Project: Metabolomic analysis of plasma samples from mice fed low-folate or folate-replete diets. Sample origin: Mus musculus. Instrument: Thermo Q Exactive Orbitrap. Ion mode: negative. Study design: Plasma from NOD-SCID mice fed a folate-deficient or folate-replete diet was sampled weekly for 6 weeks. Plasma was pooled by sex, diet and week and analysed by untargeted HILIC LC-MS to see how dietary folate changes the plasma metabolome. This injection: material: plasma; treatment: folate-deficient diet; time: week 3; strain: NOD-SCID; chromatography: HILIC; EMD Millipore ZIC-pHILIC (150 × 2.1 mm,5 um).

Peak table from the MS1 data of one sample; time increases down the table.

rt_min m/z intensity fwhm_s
18.47 200.942 2.3e5 21
18.47 554.756 9.3e4 26
18.47 570.730 8.5e4 21
18.47 610.724 4.9e4 19
18.47 708.645 3.5e4 15
18.47 164.959 3.2e4 13
18.49 222.924 2.1e5 15
18.49 504.757 1.0e5 21
18.49 384.817 5.7e4 24
18.49 594.749 4.8e4 26
18.49 814.609 3.8e4 19
18.49 626.698 3.6e4 19
18.49 509.760 3.2e4 16
18.51 198.906 3.5e5 13
18.51 216.916 1.2e5 15
18.51 278.852 8.4e4 18
18.51 156.914 6.7e4 12
18.51 200.904 5.2e4 13
18.51 588.702 3.2e4 16
18.51 158.951 3.1e4 18
18.53 74.968 1.1e5 18
18.53 360.798 6.6e4 17
18.53 97.984 6.3e4 17
18.53 320.844 5.6e4 17
18.53 450.789 5.5e4 24
18.53 692.671 5.0e4 18
18.53 172.918 4.3e4 17
18.53 416.765 3.7e4 12
18.55 342.826 3.4e5 22
18.55 358.800 2.2e5 17
18.55 398.793 1.9e5 18
18.55 292.828 1.7e5 13
18.55 464.765 1.7e5 21
18.55 172.926 9.0e4 13
18.55 374.774 8.5e4 12
18.55 482.737 5.0e4 16
18.55 294.826 5.0e4 13
18.55 400.791 4.9e4 21
18.55 336.818 4.7e4 13
18.55 536.704 4.0e4 13
18.55 506.755 3.6e4 19
18.55 141.974 3.1e4 18
18.57 414.767 8.7e4 16
18.57 520.731 8.4e4 16
18.57 344.824 7.4e4 22
18.57 586.704 7.0e4 17
18.57 602.678 5.4e4 15
18.57 830.582 3.3e4 15
18.59 480.738 1.3e5 16
18.59 496.712 6.5e4 13
18.59 235.122 3.6e4 45
18.59 724.618 3.1e4 10
18.61 466.763 5.1e4 19
18.61 522.729 3.8e4 16
18.65 448.791 1.8e5 28
18.65 154.063 3.7e4 34
18.75 466.805 3.1e4 23
18.77 139.007 1.2e5 35
18.87 94.993 2.3e5 48
18.89 80.965 2.0e5 7
18.99 80.965 2.0e5 7
18.99 158.909 4.0e4 36
18.99 157.910 3.1e4 29
19.05 114.936 6.3e4 16
19.17 80.965 2.2e5 7
19.24 80.965 2.1e5 7
19.26 95.980 1.7e5 55
19.30 94.993 2.7e5 27
19.32 121.030 2.2e5 13
19.36 139.007 1.8e5 33
19.40 80.965 2.1e5 6
19.46 114.936 6.7e4 32
19.58 94.993 2.7e5 16
19.66 80.965 2.2e5 10
19.68 139.007 1.7e5 18
19.68 114.936 6.0e4 18
19.72 121.030 2.2e5 11
19.80 80.965 2.1e5 12
